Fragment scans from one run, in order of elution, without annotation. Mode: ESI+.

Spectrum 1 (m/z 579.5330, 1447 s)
m/z | intensité
579.5400 | 100
239.2104 | 15
267.2745 | 11
137.1316 | 3
249.2298 | 3
123.0823 | 2
221.1913 | 2
151.1405 | 2
165.1315 | 1
125.0931 | 1
323.2537 | 1
179.1703 | 1

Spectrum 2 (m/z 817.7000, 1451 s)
m/z | intensité
184.0454 | 100
799.7712 | 34
185.0529 | 27
817.6902 | 24
186.0586 | 10

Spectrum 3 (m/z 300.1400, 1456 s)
m/z | intensité
282.2481 | 100
290.1452 | 38
256.2957 | 22
245.2538 | 15
285.1679 | 12
226.2603 | 8
239.9930 | 7
215.0159 | 7
246.1765 | 6
139.0814 | 6
182.9919 | 5
257.1502 | 5

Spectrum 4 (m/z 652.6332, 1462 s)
m/z | intensité
635.5233 | 100
634.6693 | 61
594.7371 | 35
616.5608 | 18
596.5849 | 17
643.7267 | 16
592.2245 | 12
593.4720 | 11
386.4008 | 11
385.4691 | 10
636.2144 | 9
452.3398 | 9
485.3669 | 8
609.3046 | 8
422.1904 | 8
338.3922 | 7
492.8874 | 7
230.2705 | 7

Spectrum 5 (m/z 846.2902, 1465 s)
m/z | intensité
221.0844 | 100
281.0511 | 44
225.0430 | 44
149.0449 | 33
207.0325 | 32
147.0657 | 21
295.1031 | 21
239.0950 | 20
299.0618 | 16
355.0703 | 10
369.1218 | 7

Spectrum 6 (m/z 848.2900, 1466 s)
m/z | intensité
221.0844 | 100
225.0430 | 44
149.0449 | 38
281.0512 | 36
207.0324 | 32
147.0656 | 25
222.0849 | 25
223.0810 | 22
239.0950 | 20
295.1029 | 19
283.0484 | 14
282.0516 | 14
299.0618 | 13
226.0431 | 10
227.0392 | 9
355.0703 | 8
209.0282 | 7
296.1035 | 7

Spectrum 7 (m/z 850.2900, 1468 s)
m/z | intensité
371.1113 | 100
833.1115 | 80
221.0300 | 80
297.0688 | 74
223.0912 | 68
295.0600 | 63
370.2136 | 51
369.1245 | 49
296.0637 | 48
222.0470 | 46
372.1163 | 38
373.1691 | 32
298.0453 | 30
206.9800 | 30
283.0792 | 24
209.0522 | 24
281.1051 | 23
282.0019 | 17

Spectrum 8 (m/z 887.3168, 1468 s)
m/z | intensité
868.6137 | 100
869.6157 | 74
797.5750 | 6
796.5674 | 5

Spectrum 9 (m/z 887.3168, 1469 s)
m/z | intensité
869.7232 | 100
868.6942 | 83
827.7255 | 8
851.7541 | 8
796.7946 | 5
850.7819 | 5
870.7270 | 5
797.6899 | 5
828.7094 | 5
829.6662 | 5

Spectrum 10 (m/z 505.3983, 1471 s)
m/z | intensité
487.3783 | 100
497.0138 | 99
253.0626 | 74
488.3488 | 40
447.1310 | 34
469.2369 | 29
419.7985 | 25
390.2487 | 20
467.3489 | 18
445.0165 | 17
470.2824 | 16
463.4705 | 15
267.1902 | 15
428.8103 | 15
448.0579 | 14
431.3637 | 13
443.4547 | 12
459.2963 | 11

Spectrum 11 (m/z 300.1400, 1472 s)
m/z | intensité
240.2122 | 100
283.3151 | 92
282.2661 | 56
245.0514 | 32
266.1271 | 30
258.0925 | 25
134.1770 | 24
199.1144 | 22
241.2741 | 17
242.0938 | 16
210.9124 | 12
98.1351 | 7
170.9468 | 6

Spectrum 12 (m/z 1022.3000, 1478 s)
m/z | intensité
963.7388 | 100
839.6644 | 22
986.5524 | 20
1004.8461 | 20
1003.9082 | 18
961.6560 | 17
664.6752 | 14
936.8689 | 12
985.6597 | 11
962.7729 | 10
1005.7763 | 8
979.6931 | 8
964.8452 | 7
937.7252 | 7
663.5553 | 6
905.6140 | 5
903.0427 | 4

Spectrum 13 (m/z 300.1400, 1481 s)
m/z | intensité
283.2403 | 100
245.1861 | 93
241.0537 | 78
282.2173 | 74
240.1373 | 71
188.0200 | 22
264.9450 | 20
226.0524 | 18
243.1736 | 14
181.1896 | 12
218.0936 | 8
264.1606 | 8

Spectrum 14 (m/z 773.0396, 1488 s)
m/z | intensité
152.0706 | 100
472.5675 | 35
134.0601 | 6
153.0740 | 4

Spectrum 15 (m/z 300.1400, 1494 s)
m/z | intensité
282.3325 | 100
240.8928 | 89
239.8179 | 82
106.1181 | 36
128.9473 | 32
171.0707 | 31
254.3089 | 30
229.1426 | 25
245.1080 | 25
241.9810 | 22
265.0333 | 19
257.8652 | 16
243.0228 | 16
114.0484 | 9
169.1421 | 5

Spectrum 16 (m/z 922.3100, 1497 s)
m/z | intensité
221.0842 | 100
225.0428 | 43
281.0509 | 39
149.0447 | 38
207.0323 | 35
147.0656 | 24
222.0849 | 22
223.0806 | 18
239.0949 | 17
299.0616 | 17
295.1031 | 16
282.0515 | 13
283.0484 | 12
226.0429 | 9
227.0388 | 9
296.1037 | 7
208.0326 | 7
355.0696 | 6

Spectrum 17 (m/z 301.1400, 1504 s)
m/z | intensité
301.1442 | 100
245.1679 | 7
282.9653 | 5
273.2306 | 4
189.1501 | 3
101.0830 | 2
227.2835 | 2
242.9983 | 2
83.0631 | 1
99.1370 | 1
241.0845 | 1
141.1477 | 1
256.8634 | 1
284.1252 | 1
258.1950 | 1
181.0164 | 1
252.8585 | 1

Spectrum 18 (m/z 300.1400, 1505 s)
m/z | intensité
283.2950 | 100
254.2979 | 37
264.7097 | 35
245.2042 | 34
198.1254 | 17
68.9780 | 16
257.9913 | 14
281.0917 | 13
151.0533 | 13
241.0390 | 13
256.9900 | 11
282.3280 | 11
149.0381 | 8
240.0557 | 6
239.1165 | 6
256.1678 | 5
215.0538 | 5
298.2253 | 4

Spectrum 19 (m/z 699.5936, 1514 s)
m/z | intensité
429.2617 | 100
681.5447 | 54
357.2537 | 50
375.2628 | 15
269.3156 | 6

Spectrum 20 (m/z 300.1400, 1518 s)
m/z | intensité
283.2701 | 100
240.2996 | 89
245.1409 | 47
242.1609 | 34
183.1972 | 25
152.9730 | 24
241.0674 | 16
209.1618 | 15

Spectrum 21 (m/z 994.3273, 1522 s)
m/z | intensité
221.0842 | 100
281.0510 | 48
225.0428 | 46
149.0448 | 34
207.0323 | 33
147.0656 | 21
299.0616 | 19
239.0948 | 18
295.1028 | 18
355.0700 | 11
369.1216 | 5
341.0178 | 5
209.0115 | 5

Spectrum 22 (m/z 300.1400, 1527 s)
m/z | intensité
283.3448 | 100
239.9236 | 66
242.1037 | 40
245.1002 | 20
208.2052 | 20
170.0449 | 16
112.0996 | 13
268.2009 | 12
123.9319 | 10
196.1143 | 9

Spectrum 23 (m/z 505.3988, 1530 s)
m/z | intensité
496.8167 | 100
253.1001 | 89
487.5050 | 59
488.4700 | 34
447.2145 | 27
497.4514 | 25
469.4153 | 20
389.1772 | 15
445.3138 | 15
269.0152 | 15
236.1779 | 11
417.0715 | 11
448.2433 | 10
387.1380 | 9
462.2795 | 9
407.2132 | 8
309.2637 | 8
271.2304 | 7

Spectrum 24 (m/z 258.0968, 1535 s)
m/z | intensité
240.1448 | 100
241.2612 | 86
198.1007 | 56
216.0721 | 37
199.8908 | 31
199.0675 | 25
168.1728 | 24
222.2017 | 21
174.8795 | 18
159.0311 | 17
230.1844 | 17
158.0711 | 17
205.2512 | 16
129.0320 | 14
210.1715 | 13
214.2240 | 10
211.2364 | 9
119.0874 | 8

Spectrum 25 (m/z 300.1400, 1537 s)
m/z | intensité
283.3464 | 100
245.2217 | 91
281.8971 | 51
228.1914 | 43
240.2548 | 38
128.9450 | 38
268.2753 | 36
200.1104 | 25
106.0884 | 24
193.1745 | 13
258.2350 | 11
181.0854 | 9
91.9867 | 8
167.8886 | 8
223.0316 | 5

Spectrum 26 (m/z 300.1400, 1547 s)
m/z | intensité
283.1002 | 100
240.2054 | 88
168.2010 | 72
245.2028 | 28
242.0509 | 27
282.1513 | 21
268.2015 | 21
264.2365 | 19
99.1333 | 15
83.0678 | 15
283.8806 | 10
232.0238 | 8
221.2012 | 7
241.1113 | 6

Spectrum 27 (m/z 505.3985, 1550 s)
m/z | intensité
497.0154 | 100
253.0676 | 80
487.4613 | 49
445.2585 | 38
488.3428 | 38
447.1878 | 36
463.2204 | 28
470.5283 | 22
283.0082 | 20
471.3236 | 19
281.1697 | 18
449.3564 | 17
417.1043 | 16
271.1143 | 15
267.0500 | 14
387.1959 | 13
420.2048 | 12
269.1296 | 11

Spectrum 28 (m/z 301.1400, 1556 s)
m/z | intensité
301.1367 | 100
245.1145 | 8
242.9868 | 5
241.1769 | 4
284.1792 | 3
189.1424 | 3
283.2617 | 2
157.0353 | 2
265.0248 | 1
255.0432 | 1
257.2643 | 1

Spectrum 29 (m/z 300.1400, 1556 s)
m/z | intensité
283.2921 | 100
265.1815 | 74
100.0946 | 45
205.1674 | 41
232.1314 | 34
259.0710 | 30
242.0678 | 30
239.9818 | 29
200.1253 | 28
150.1770 | 11
245.0007 | 9

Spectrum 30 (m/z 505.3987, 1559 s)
m/z | intensité
497.0729 | 100
253.0051 | 87
487.5464 | 60
449.2490 | 57
447.1069 | 27
267.0998 | 25
393.2666 | 20
486.8441 | 19
206.2591 | 15
469.2778 | 15
385.3612 | 14
268.9555 | 14
488.3645 | 12
463.2138 | 11
489.1244 | 10
187.8871 | 10
446.1705 | 9
208.8454 | 9

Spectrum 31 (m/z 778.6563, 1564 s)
m/z | intensité
743.6058 | 100
761.5850 | 32
760.7717 | 18
742.9725 | 10
731.4658 | 6
507.4453 | 5

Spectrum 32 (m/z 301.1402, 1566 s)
m/z | intensité
240.3005 | 100
245.2115 | 36
283.2016 | 16
171.1546 | 4
258.2673 | 4

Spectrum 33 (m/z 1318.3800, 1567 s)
m/z | intensité
1300.0321 | 100
1301.0011 | 81
1301.7689 | 50
1260.0016 | 36
1282.7019 | 34
920.3614 | 31
1228.7118 | 27
1191.2715 | 24
1125.0598 | 23
1212.1639 | 23
956.5209 | 21
970.7922 | 21
1281.0048 | 21
1200.8232 | 20
1129.6788 | 20
1025.8951 | 19
1255.2213 | 17
1241.5514 | 16

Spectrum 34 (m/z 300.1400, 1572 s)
m/z | intensité
283.3369 | 100
153.1124 | 38
245.1650 | 36
171.0640 | 27
257.9543 | 20
282.3139 | 17
264.3178 | 14
199.0165 | 12
206.2415 | 11
241.0831 | 10
83.0955 | 8
281.2026 | 8
169.9972 | 7
231.9651 | 6

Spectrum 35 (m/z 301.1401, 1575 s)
m/z | intensité
301.1453 | 100
301.2004 | 1
301.1848 | 1
301.0428 | 1
301.2482 | 1
301.2336 | 1

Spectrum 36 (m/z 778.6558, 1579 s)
m/z | intensité
184.0731 | 100
171.1196 | 12
535.4742 | 6
507.4421 | 6
519.4398 | 5
133.0860 | 5

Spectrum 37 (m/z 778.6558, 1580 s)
m/z | intensité
743.5690 | 100
778.6584 | 33
761.6302 | 30
507.4388 | 17
760.7064 | 14
521.5015 | 9
535.5839 | 8
731.6434 | 5

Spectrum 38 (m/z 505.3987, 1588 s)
m/z | intensité
505.4034 | 100
497.0358 | 78
252.9641 | 75
487.4137 | 48
488.5516 | 30
268.8715 | 19
470.3090 | 12
389.2115 | 11
447.1485 | 10
393.3420 | 10
445.1434 | 9
254.0221 | 8
477.2546 | 8
431.2440 | 8
137.0774 | 8
283.0126 | 8
499.4200 | 8
421.3803 | 7

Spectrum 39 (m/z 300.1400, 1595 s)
m/z | intensité
283.3121 | 100
241.2779 | 74
245.1608 | 28
195.1086 | 22
238.1447 | 17
106.1463 | 13
254.1598 | 12
138.9953 | 7

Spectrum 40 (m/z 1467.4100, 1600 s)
m/z | intensité
1450.1188 | 100
1448.8197 | 73
1423.7101 | 45
1408.4635 | 32
1416.4202 | 31
1286.7809 | 31
1426.1309 | 24
1414.0767 | 23
1432.2675 | 22
1411.0684 | 20
1399.2144 | 17
1363.4921 | 15
1137.8785 | 14
1316.3455 | 13
1358.0093 | 12
578.3599 | 11
1407.3179 | 10
1406.4556 | 10

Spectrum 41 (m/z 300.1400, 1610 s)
m/z | intensité
283.3487 | 100
253.1781 | 41
245.1570 | 40
240.2304 | 38
150.0298 | 26
197.2327 | 23
258.1331 | 14
255.9540 | 10
263.9865 | 10

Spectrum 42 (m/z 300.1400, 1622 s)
m/z | intensité
282.1925 | 100
244.9958 | 92
241.0184 | 77
257.1180 | 65
281.2255 | 47
254.2979 | 40
283.1218 | 38
240.2949 | 25
225.2734 | 20
243.1387 | 18
127.0977 | 15
117.1171 | 12
204.0320 | 9

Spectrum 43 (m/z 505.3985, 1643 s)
m/z | intensité
253.0363 | 100
487.4432 | 48
447.3652 | 34
488.4209 | 30
497.4450 | 23
445.4350 | 22
269.1164 | 14
469.5337 | 14
462.8401 | 12
253.8958 | 10
321.0508 | 8
266.9871 | 8
420.3591 | 7
448.2947 | 6
270.9842 | 6
281.1730 | 6
383.3922 | 6
285.1340 | 5

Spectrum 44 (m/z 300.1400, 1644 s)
m/z | intensité
283.2559 | 100
242.1583 | 35
240.2652 | 22
255.0318 | 22
171.9408 | 14
244.2950 | 6
203.1606 | 6
264.2963 | 5
114.1177 | 4
201.0821 | 4

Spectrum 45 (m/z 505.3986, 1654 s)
m/z | intensité
253.0669 | 100
487.4949 | 43
496.8459 | 26
269.0856 | 26
488.2794 | 26
447.1900 | 18
497.4467 | 18
267.0801 | 13
335.0307 | 11
445.2722 | 10
281.1973 | 8
449.2695 | 7
470.3195 | 7
429.2299 | 7
496.0551 | 7
467.3645 | 6
277.2355 | 6
493.2649 | 6

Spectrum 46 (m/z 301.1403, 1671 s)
m/z | intensité
301.1426 | 100
240.2344 | 33
245.1115 | 8
255.2243 | 2
169.0642 | 2

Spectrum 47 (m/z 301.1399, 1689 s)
m/z | intensité
301.1372 | 100
240.2954 | 18
270.1245 | 3
245.0804 | 3
242.8902 | 3
240.9998 | 3
216.1374 | 2
284.1856 | 2
171.0239 | 2
255.3113 | 2
283.2233 | 1
147.0313 | 1

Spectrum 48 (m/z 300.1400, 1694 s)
m/z | intensité
282.3288 | 100
283.2870 | 82
141.0665 | 35
245.1618 | 35
265.2598 | 27
242.0978 | 19
153.0857 | 19
222.0633 | 15
240.7792 | 15
187.0030 | 15
185.0511 | 13
256.1952 | 12
214.8627 | 9
134.1614 | 8
256.8897 | 5

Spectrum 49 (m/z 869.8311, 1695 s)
m/z | intensité
582.5500 | 100
583.5540 | 50
584.5650 | 39
585.5678 | 21
95.0851 | 9
253.2523 | 5
264.2682 | 5
251.2368 | 5
109.1010 | 4
97.1009 | 4

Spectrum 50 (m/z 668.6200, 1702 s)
m/z | intensité
370.3536 | 100
371.3636 | 78
369.3088 | 41
651.6979 | 11
650.6042 | 8
660.0740 | 5

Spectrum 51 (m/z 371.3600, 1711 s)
m/z | intensité
371.3580 | 100
162.1361 | 2
148.1201 | 2
136.1202 | 2
260.2442 | 2
135.1169 | 2
147.1159 | 1
190.1677 | 1
244.2144 | 1
161.1322 | 1
150.1358 | 1
149.1325 | 1
95.0852 | 1
204.1822 | 1
261.2480 | 1
216.1830 | 1
245.2153 | 1
275.2654 | 1

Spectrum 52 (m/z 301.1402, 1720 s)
m/z | intensité
240.2969 | 100
283.2143 | 11
245.1476 | 9
284.1152 | 7

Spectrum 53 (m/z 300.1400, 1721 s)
m/z | intensité
282.2615 | 100
105.1129 | 94
254.1221 | 90
240.9412 | 81
283.2052 | 77
223.0881 | 71
225.1630 | 61
259.1715 | 60
156.0843 | 46
268.1583 | 23
256.2445 | 21
188.0723 | 19
240.1613 | 19
168.1327 | 19
265.2010 | 17
258.1119 | 14

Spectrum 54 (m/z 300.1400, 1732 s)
m/z | intensité
283.1941 | 100
239.9639 | 58
126.9958 | 53
168.1434 | 49
151.9254 | 45
242.1784 | 30
178.1322 | 29
156.1363 | 28
171.0799 | 21
153.0521 | 21
282.1919 | 20
258.0881 | 11
200.0831 | 9
230.2397 | 9
241.1897 | 8
151.1537 | 7
214.9597 | 7
244.9142 | 6

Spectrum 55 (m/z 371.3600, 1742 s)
m/z | intensité
244.2222 | 100
260.2786 | 74
258.2590 | 73
274.3004 | 56
216.2069 | 54
243.2336 | 50
259.2820 | 50
288.3227 | 49
161.1695 | 43
162.1660 | 42
204.2129 | 40
234.2734 | 37
147.1210 | 35
190.1909 | 35
245.2505 | 34
135.1358 | 33
176.1669 | 33
230.2366 | 32

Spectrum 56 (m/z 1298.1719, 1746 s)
m/z | intensité
147.1595 | 100
161.8676 | 99
218.1364 | 96
672.9014 | 94
1253.8661 | 93
167.1004 | 92
600.1096 | 92
698.2132 | 92
801.3433 | 90
758.2871 | 89
572.1849 | 87
465.9752 | 87
357.0325 | 86
502.2947 | 84
91.8738 | 84
1020.0023 | 82
817.5693 | 79
325.2953 | 78

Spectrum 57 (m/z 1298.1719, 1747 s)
m/z | intensité
1279.0614 | 100
1248.9254 | 24
1282.3726 | 20
1280.0704 | 18
1239.9613 | 16
1281.0504 | 13
1242.1080 | 12
673.7031 | 11
1268.9741 | 11
1267.1012 | 10
1238.9441 | 10
1264.6219 | 10
1251.1141 | 7
986.1558 | 6

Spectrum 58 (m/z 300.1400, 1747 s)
m/z | intensité
283.1507 | 100
282.1777 | 44
236.2642 | 44
190.2328 | 41
197.2111 | 32
218.1693 | 27
135.1292 | 26
243.1140 | 25
203.9654 | 20
258.1880 | 17
175.2242 | 16
213.1736 | 14
229.2852 | 14
281.2226 | 13
230.2572 | 12
202.0760 | 12
159.1770 | 12
173.1819 | 11

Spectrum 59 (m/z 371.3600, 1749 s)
m/z | intensité
371.3580 | 100
162.1354 | 1
244.2139 | 1
148.1205 | 1
147.1166 | 1
260.2452 | 1
176.1518 | 1
258.2295 | 1
136.1200 | 1
216.1830 | 1
150.1357 | 1
161.1326 | 1
135.1165 | 1
204.1826 | 1
95.0853 | 1
164.1506 | 1
163.1471 | 1
109.1010 | 1

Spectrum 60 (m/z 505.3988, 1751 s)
m/z | intensité
496.7518 | 100
487.3017 | 79
488.3145 | 75
445.3459 | 38
447.2778 | 36
497.3944 | 27
463.1779 | 15
269.0226 | 14
437.0992 | 14
389.2115 | 13
459.4795 | 13
470.0262 | 12
253.0239 | 12
415.4482 | 12
387.1098 | 11
428.4958 | 9
434.1825 | 9
420.2033 | 9

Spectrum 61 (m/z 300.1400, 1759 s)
m/z | intensité
283.1666 | 100
244.9688 | 38
214.9363 | 25
167.9912 | 19
239.9326 | 18
241.0242 | 17
189.1313 | 16
162.9348 | 14
170.1287 | 12
257.1452 | 12
97.0893 | 10
282.1844 | 9
281.0444 | 7
254.2389 | 6

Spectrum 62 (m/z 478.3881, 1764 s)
m/z | intensité
460.2237 | 100
461.2557 | 78
447.3037 | 77
478.3942 | 75
420.3304 | 45
418.2523 | 40
419.2505 | 36
421.2009 | 32
433.3682 | 31
167.9960 | 21
442.4717 | 17
362.9245 | 13
405.2393 | 13
410.2594 | 11
296.2516 | 9
469.4588 | 8
407.1857 | 8
422.1817 | 8

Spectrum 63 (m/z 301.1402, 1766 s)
m/z | intensité
301.1450 | 100
301.2004 | 1
301.1829 | 1
301.2474 | 1

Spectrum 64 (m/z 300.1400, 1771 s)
m/z | intensité
282.3148 | 100
223.1023 | 84
109.0214 | 42
258.0949 | 37
189.0830 | 30
283.1001 | 26
184.0579 | 24
179.0272 | 21
245.1135 | 18
125.1297 | 12
206.1288 | 11
240.0813 | 9

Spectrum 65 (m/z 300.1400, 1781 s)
m/z | intensité
283.2981 | 100
240.9746 | 77
214.8974 | 33
201.2083 | 27
243.1925 | 27
245.0973 | 22
257.0798 | 18
101.0801 | 17
162.0766 | 16
206.0116 | 14
257.9749 | 11
199.0113 | 7
241.8225 | 6
239.9960 | 6
171.0327 | 5

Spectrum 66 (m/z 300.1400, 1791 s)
m/z | intensité
245.2737 | 100
283.1572 | 83
282.1374 | 36
179.0150 | 29
244.0229 | 18
240.0964 | 15
194.0138 | 15
168.0717 | 14
155.0882 | 12
138.9591 | 10
200.8977 | 9
97.0495 | 8
200.0631 | 7

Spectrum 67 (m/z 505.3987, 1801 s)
m/z | intensité
497.1219 | 100
447.3056 | 47
488.3566 | 41
487.3897 | 38
445.2943 | 26
389.0806 | 22
253.0630 | 20
448.2827 | 20
446.3485 | 18
463.1225 | 17
387.1922 | 17
469.2670 | 13
466.8196 | 13
464.1274 | 11
437.2564 | 11
486.7480 | 10
385.2162 | 10
470.3449 | 10

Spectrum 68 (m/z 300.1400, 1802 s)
m/z | intensité
282.2442 | 100
283.2294 | 92
232.1754 | 90
245.1443 | 51
218.2022 | 34
254.2533 | 24
199.1084 | 19

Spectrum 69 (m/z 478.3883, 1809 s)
m/z | intensité
447.3133 | 100
460.3273 | 99
461.3497 | 99
420.9908 | 44
418.2112 | 43
419.2336 | 36
420.0978 | 27
433.3597 | 23
436.9943 | 20
443.0001 | 16
362.9667 | 13
359.9800 | 10
292.2360 | 10
361.1194 | 10
388.0977 | 9
434.8517 | 9
438.1107 | 9
392.9000 | 9

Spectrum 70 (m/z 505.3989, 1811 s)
m/z | intensité
487.2917 | 100
488.2991 | 85
496.7202 | 64
445.3103 | 38
387.1959 | 38
388.2527 | 33
253.0759 | 29
377.1725 | 16
420.0088 | 16
371.1964 | 15
386.3560 | 15
361.2094 | 15
463.2503 | 15
389.2088 | 14
385.2712 | 14
417.1343 | 13
449.2510 | 13
469.2558 | 13

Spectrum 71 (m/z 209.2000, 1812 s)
m/z | intensité
149.0118 | 100
191.0293 | 71
167.0308 | 54
182.2084 | 31
139.1159 | 25
153.1404 | 6

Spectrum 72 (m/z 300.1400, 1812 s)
m/z | intensité
283.2056 | 100
245.0828 | 77
282.0962 | 51
243.0901 | 28
214.8434 | 19
241.0987 | 16
168.1512 | 16
262.2415 | 10
254.2254 | 10
106.1434 | 5

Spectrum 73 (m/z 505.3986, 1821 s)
m/z | intensité
487.4335 | 100
497.0511 | 54
446.8333 | 52
387.2280 | 42
445.2628 | 40
488.4314 | 38
389.1450 | 25
469.2006 | 25
253.0034 | 25
420.0836 | 17
448.0786 | 16
420.8524 | 15
388.1884 | 12
411.4119 | 12
357.1636 | 11
295.2669 | 11
385.1339 | 10
484.6933 | 9

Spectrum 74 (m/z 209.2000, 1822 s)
m/z | intensité
149.0343 | 100
191.0161 | 83
167.0195 | 51
139.0879 | 26
100.1359 | 10
166.1930 | 6
168.0210 | 4

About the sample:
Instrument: LTQ Velos ETD
Method: lipidomics LC-MS/MS positive mode
Run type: pooled QC
Project: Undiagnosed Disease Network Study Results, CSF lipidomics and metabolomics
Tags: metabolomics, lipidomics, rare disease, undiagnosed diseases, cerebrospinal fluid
